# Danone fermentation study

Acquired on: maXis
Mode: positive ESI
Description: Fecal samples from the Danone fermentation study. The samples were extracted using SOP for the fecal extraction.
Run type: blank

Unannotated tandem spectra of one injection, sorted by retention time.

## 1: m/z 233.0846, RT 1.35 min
strong (>30%): 105.034 205.044 209.069 215.021
medium (5-30%): 166.002 179.006 191.962 197.017 204.002 209.032 211.024

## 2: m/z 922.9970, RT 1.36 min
strong (>30%): 247.931 565.965 677.975 789.987
medium (5-30%): 245.934 248.920 250.911 319.933 321.926 341.940 433.939 453.942 790.985 808.004

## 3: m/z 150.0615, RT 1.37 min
strong (>30%): 105.033 150.063
medium (5-30%): 104.006 120.040 120.977 122.020 127.990 128.019 131.936 132.006 134.034 143.005 148.027

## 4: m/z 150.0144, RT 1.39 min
strong (>30%): 105.033
medium (5-30%): 77.034 89.056 106.041 113.939 113.959 137.024
weak (<5%): 132.005

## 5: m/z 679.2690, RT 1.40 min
strong (>30%): 337.104 365.136
medium (5-30%): 338.107 366.138 367.141
weak (<5%): 164.923 191.961 232.940 295.944 336.956 492.904 521.944 537.274

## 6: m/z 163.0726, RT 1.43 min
strong (>30%): 105.033 163.076
medium (5-30%): 100.001 105.014 117.066 123.088 124.867 127.962
weak (<5%): 117.977 121.027

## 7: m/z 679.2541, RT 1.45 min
strong (>30%): 337.104 365.136
medium (5-30%): 338.109 365.072 366.144
weak (<5%): 206.077 367.137 399.879 469.107 491.072 548.994 595.152 595.847

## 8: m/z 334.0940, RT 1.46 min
strong (>30%): 149.060
medium (5-30%): 150.062 334.097
weak (<5%): 105.033 146.088 151.098 322.853 332.313

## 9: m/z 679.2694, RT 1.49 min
strong (>30%): 337.104 365.137
medium (5-30%): 338.116 366.142
weak (<5%): 306.853 338.089 363.995 469.126 550.031 591.905 602.088

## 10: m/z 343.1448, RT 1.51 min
strong (>30%): 163.075
medium (5-30%): 105.033 164.078 296.100
weak (<5%): 207.944 287.896

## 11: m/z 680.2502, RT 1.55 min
strong (>30%): 337.105 365.135
medium (5-30%): 338.111 366.142
weak (<5%): 243.097 367.141

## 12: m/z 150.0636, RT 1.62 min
strong (>30%): 105.033 150.064
medium (5-30%): 75.040 83.977 104.007 106.036 107.087 126.043

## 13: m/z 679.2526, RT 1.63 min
strong (>30%): 337.103 365.135 366.136
medium (5-30%): 338.106
weak (<5%): 267.045 289.922 336.841 367.148

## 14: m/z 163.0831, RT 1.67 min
strong (>30%): 105.033
medium (5-30%): 100.993 108.950 116.963 117.052 154.942
weak (<5%): 139.978

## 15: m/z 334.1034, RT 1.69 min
strong (>30%): 149.059
medium (5-30%): 105.032 150.062 285.058
weak (<5%): 212.975 215.029 248.882 305.091 309.953 315.378 332.217

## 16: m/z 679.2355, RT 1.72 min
strong (>30%): 337.105 365.136 366.138
medium (5-30%): 338.106 367.136

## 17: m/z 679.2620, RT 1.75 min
strong (>30%): 337.104 365.136 366.139
medium (5-30%): 338.107
weak (<5%): 232.923 365.071 367.129 467.039 622.444 638.359

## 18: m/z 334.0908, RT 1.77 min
strong (>30%): 149.060
medium (5-30%): 105.032 150.064
weak (<5%): 215.019

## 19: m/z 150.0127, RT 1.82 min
strong (>30%): 105.034
medium (5-30%): 78.082 102.970 104.010 118.066 139.035 150.014

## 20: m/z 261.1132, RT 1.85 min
strong (>30%): 150.983 174.981 190.997 197.008 204.930 226.975 238.928 247.874

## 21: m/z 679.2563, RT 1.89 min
strong (>30%): 337.105 365.136
medium (5-30%): 338.107 366.138 367.142
weak (<5%): 489.013 603.991

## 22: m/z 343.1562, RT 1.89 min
strong (>30%): 105.034 163.075
medium (5-30%): 164.076
weak (<5%): 121.109 253.969 280.101 300.929

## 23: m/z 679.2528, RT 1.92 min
strong (>30%): 337.104 365.136
medium (5-30%): 338.103 366.139
weak (<5%): 149.059 337.063 339.120 367.387

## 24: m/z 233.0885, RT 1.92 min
strong (>30%): 105.034 167.944 186.936 190.964 197.009 215.022 218.073
medium (5-30%): 199.946 209.066

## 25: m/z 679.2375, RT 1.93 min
strong (>30%): 337.107 365.136
medium (5-30%): 366.139
weak (<5%): 319.226 338.116 339.110

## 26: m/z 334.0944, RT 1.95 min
strong (>30%): 105.033 149.060
medium (5-30%): 150.064 152.096 212.033 237.230 296.043 313.046 334.098
weak (<5%): 144.923 151.982 178.998 199.011 329.928

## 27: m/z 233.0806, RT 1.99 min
strong (>30%): 233.078
medium (5-30%): 105.034
weak (<5%): 131.003 142.035 184.035 186.941 197.013 200.036 209.042 209.066 209.943 215.022 218.069 219.015

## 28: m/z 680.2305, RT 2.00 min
strong (>30%): 337.105 365.136
medium (5-30%): 338.105 366.143 367.145
weak (<5%): 198.057 315.035 337.039 365.073 651.554

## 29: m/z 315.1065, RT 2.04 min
strong (>30%): 149.060
medium (5-30%): 105.034 150.063

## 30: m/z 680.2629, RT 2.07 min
strong (>30%): 337.105 365.134
medium (5-30%): 338.102 366.142 367.138
weak (<5%): 160.092 339.106 365.026 450.752 677.972

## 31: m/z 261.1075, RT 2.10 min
strong (>30%): 261.110
medium (5-30%): 131.999 137.061 255.961

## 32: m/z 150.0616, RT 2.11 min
strong (>30%): 105.035 150.063
medium (5-30%): 84.960 94.991 96.053 106.035 128.029 132.003 145.008

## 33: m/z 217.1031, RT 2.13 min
strong (>30%): 105.032 215.025
medium (5-30%): 84.959 95.047 133.925 134.997 167.025 170.961 174.037 178.997 195.198 197.011 204.055 217.105

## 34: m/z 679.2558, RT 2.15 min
strong (>30%): 337.105 365.135
medium (5-30%): 338.108 366.135
weak (<5%): 365.423 367.141 521.314

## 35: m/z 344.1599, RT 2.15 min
strong (>30%): 105.033 163.075
medium (5-30%): 163.036 164.078
weak (<5%): 86.104 106.037 109.096 113.058 165.086 297.205 315.015

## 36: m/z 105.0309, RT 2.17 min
strong (>30%): 105.032
medium (5-30%): 77.039 95.049

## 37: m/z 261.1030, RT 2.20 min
strong (>30%): 182.971 197.010 214.123 215.024 215.945 219.012 220.008 231.046 231.924 234.895 237.076 238.989 242.922

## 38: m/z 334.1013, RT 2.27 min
strong (>30%): 149.060
medium (5-30%): 105.032 150.060 334.102
weak (<5%): 215.020 283.079 295.055

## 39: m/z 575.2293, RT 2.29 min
strong (>30%): 261.107 365.136
medium (5-30%): 105.032 123.077 163.078 308.892 336.043 337.101 338.114 366.137 378.123 401.867 518.800 563.434

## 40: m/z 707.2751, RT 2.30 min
strong (>30%): 365.135
medium (5-30%): 149.064 198.012 337.095 343.146 367.137 384.950 407.068 418.954 529.906 530.515 546.632 559.083 589.776

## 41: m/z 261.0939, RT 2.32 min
strong (>30%): 127.112 138.100 139.040 169.031 172.947 192.925 203.000 203.086 205.008 215.017 221.015 237.044 243.011 257.039

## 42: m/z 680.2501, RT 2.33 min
strong (>30%): 337.106 365.136
medium (5-30%): 338.105 366.143
weak (<5%): 243.106

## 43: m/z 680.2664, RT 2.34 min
strong (>30%): 337.103 365.136
medium (5-30%): 338.106 366.139
weak (<5%): 367.145

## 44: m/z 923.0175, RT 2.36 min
strong (>30%): 677.972 789.989 923.009
medium (5-30%): 229.922 245.935 246.922 247.933 250.908 319.935 321.926 433.938 565.962 566.958 791.006

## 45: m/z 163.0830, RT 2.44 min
strong (>30%): 105.033
medium (5-30%): 81.067 100.989 113.965 139.986

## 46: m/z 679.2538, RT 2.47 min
strong (>30%): 337.106 365.134
medium (5-30%): 338.107 366.138
weak (<5%): 268.913 367.139 428.988

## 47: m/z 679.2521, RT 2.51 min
strong (>30%): 337.105 365.136
medium (5-30%): 338.110 366.137 367.139
weak (<5%): 149.059 337.956 389.048 478.167 570.737

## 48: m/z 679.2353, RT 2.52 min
strong (>30%): 337.104 365.135
medium (5-30%): 338.109 366.139 367.144
weak (<5%): 264.871 337.064 365.059

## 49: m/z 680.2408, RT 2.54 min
strong (>30%): 337.105 365.134
medium (5-30%): 338.109 366.138
weak (<5%): 337.059 595.521

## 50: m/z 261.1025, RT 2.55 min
strong (>30%): 177.026 197.011
medium (5-30%): 201.009 218.992

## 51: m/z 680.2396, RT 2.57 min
strong (>30%): 337.104 365.137
medium (5-30%): 280.033 338.105 366.138 367.140

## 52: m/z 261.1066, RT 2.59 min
strong (>30%): 261.110
medium (5-30%): 127.075 167.019 196.925 201.077 209.160 215.013 234.992 242.924
weak (<5%): 197.942

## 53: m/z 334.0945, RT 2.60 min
strong (>30%): 149.058
medium (5-30%): 105.032 150.066 151.096 334.095
weak (<5%): 78.064 197.014 219.014

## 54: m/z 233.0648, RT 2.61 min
strong (>30%): 105.034 209.065 215.024
medium (5-30%): 136.069 163.071 180.802 197.010 209.026 216.020 218.066 223.043 225.055 229.038

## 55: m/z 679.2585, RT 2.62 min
strong (>30%): 337.104 365.135 366.138
medium (5-30%): 338.110

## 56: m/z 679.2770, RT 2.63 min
strong (>30%): 365.138 366.138
medium (5-30%): 337.105 338.111
weak (<5%): 367.139

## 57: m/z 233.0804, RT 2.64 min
strong (>30%): 233.078
medium (5-30%): 105.031 218.066
weak (<5%): 81.068 106.038 152.041 160.985 163.076 178.992 197.014 202.121 215.020

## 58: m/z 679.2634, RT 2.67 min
strong (>30%): 337.102 365.135
medium (5-30%): 338.107 366.141
weak (<5%): 339.118

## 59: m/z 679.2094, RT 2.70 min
strong (>30%): 337.105 365.135
medium (5-30%): 338.108 366.135
weak (<5%): 178.999 320.946

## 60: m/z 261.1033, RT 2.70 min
strong (>30%): 105.034 111.046 111.084 160.942 194.945 197.010 200.992 213.976 238.127 238.934 239.031 245.899 254.959 256.933

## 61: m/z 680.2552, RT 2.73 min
strong (>30%): 337.104 365.134
medium (5-30%): 366.142 367.130
weak (<5%): 233.088 338.114 339.109 366.108 557.742

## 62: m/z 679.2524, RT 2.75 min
strong (>30%): 337.103 365.134
medium (5-30%): 338.111 366.139
weak (<5%): 339.112

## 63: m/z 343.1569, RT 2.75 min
strong (>30%): 163.075
medium (5-30%): 105.033 163.132 164.077
weak (<5%): 149.060 222.974 236.981 323.931

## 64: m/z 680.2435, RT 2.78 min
strong (>30%): 337.106 365.136
medium (5-30%): 338.106 366.139 367.138

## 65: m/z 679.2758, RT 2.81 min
strong (>30%): 337.107 365.136 366.138
medium (5-30%): 338.108 348.132
weak (<5%): 176.926 283.350 322.898 365.080 541.212 562.021

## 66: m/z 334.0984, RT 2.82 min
strong (>30%): 149.059 334.098
medium (5-30%): 105.036 150.062 215.021 261.004
weak (<5%): 149.017 188.949 247.258 254.716 275.937 323.945

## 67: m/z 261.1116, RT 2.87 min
strong (>30%): 261.110
medium (5-30%): 136.933 163.072 190.964 242.114 245.033
weak (<5%): 125.093 217.081 241.036 242.210

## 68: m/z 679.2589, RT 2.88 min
strong (>30%): 337.105 365.135
medium (5-30%): 338.106 366.141

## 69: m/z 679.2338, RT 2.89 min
strong (>30%): 337.107 365.136
medium (5-30%): 338.104 366.140

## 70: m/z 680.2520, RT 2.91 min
strong (>30%): 337.105 365.138
medium (5-30%): 366.138
weak (<5%): 338.111

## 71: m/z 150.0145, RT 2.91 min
strong (>30%): 105.033
medium (5-30%): 93.071 106.035 108.985 132.081 150.016
weak (<5%): 122.013

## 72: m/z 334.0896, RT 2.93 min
strong (>30%): 149.060
medium (5-30%): 105.033 106.039 150.063 178.998 215.025
weak (<5%): 151.065 229.023 237.018 248.091 267.038 277.098 285.057 299.756

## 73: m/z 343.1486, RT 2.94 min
strong (>30%): 163.074
medium (5-30%): 105.033 149.057 164.079

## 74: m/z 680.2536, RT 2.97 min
strong (>30%): 337.102 365.137
medium (5-30%): 338.108 366.142
weak (<5%): 338.070

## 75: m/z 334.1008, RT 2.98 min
strong (>30%): 149.060
medium (5-30%): 150.062
weak (<5%): 105.032 215.020

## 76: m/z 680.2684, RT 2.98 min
strong (>30%): 337.106 365.135
medium (5-30%): 338.106 366.140
weak (<5%): 102.035 243.100 339.114

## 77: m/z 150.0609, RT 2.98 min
strong (>30%): 105.034 150.065
medium (5-30%): 95.050 106.036 121.027 128.023
weak (<5%): 122.018 147.049

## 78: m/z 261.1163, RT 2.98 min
strong (>30%): 97.066 99.040 105.035 132.970 215.031 228.081 244.130
medium (5-30%): 170.057 197.007

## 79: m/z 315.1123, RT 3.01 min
strong (>30%): 149.059
medium (5-30%): 105.033 150.062

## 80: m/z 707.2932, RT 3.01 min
strong (>30%): 365.136
medium (5-30%): 149.058 213.980 282.914 313.978 318.095 333.151 337.103 365.943 366.126 366.157 367.135 476.480 618.563

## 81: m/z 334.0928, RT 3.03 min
strong (>30%): 149.059
medium (5-30%): 105.032 150.066 215.022
weak (<5%): 151.099

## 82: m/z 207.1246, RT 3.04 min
strong (>30%): 105.032 165.114 207.127
medium (5-30%): 148.081 148.091 150.024 157.111 160.992 166.100 191.021 192.131 200.968 203.000
weak (<5%): 123.075

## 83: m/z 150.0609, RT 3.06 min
strong (>30%): 105.032 150.063
medium (5-30%): 95.051 106.035 126.974
weak (<5%): 132.001

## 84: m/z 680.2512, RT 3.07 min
strong (>30%): 337.103 365.135
medium (5-30%): 338.111 366.134
weak (<5%): 243.097 367.139

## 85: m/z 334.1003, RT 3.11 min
strong (>30%): 149.059
medium (5-30%): 105.031 150.065 150.942 197.013
weak (<5%): 106.034 152.072 168.993 192.971 224.928 268.883 285.068

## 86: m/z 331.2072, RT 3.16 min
strong (>30%): 149.058 331.208
medium (5-30%): 105.030 224.957 329.191
weak (<5%): 77.036 95.049 150.062 173.011 178.981 214.101 250.937 265.075 323.969

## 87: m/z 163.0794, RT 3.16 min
strong (>30%): 105.032 163.076
medium (5-30%): 91.054 127.093 160.043
weak (<5%): 117.979 131.974 132.976

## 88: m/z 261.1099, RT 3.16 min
strong (>30%): 261.110
medium (5-30%): 105.033 148.042 152.892 154.943 175.040 179.010 205.116 230.049 235.012 235.958 239.105 246.977 254.934

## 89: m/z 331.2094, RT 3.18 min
strong (>30%): 149.059 331.208
medium (5-30%): 150.063 329.192

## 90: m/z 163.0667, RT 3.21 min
strong (>30%): 105.033
medium (5-30%): 103.055 106.027 117.046 149.985 160.017

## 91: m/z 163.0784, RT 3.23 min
strong (>30%): 105.034 163.075
medium (5-30%): 79.053 83.007 123.035 128.988 153.034
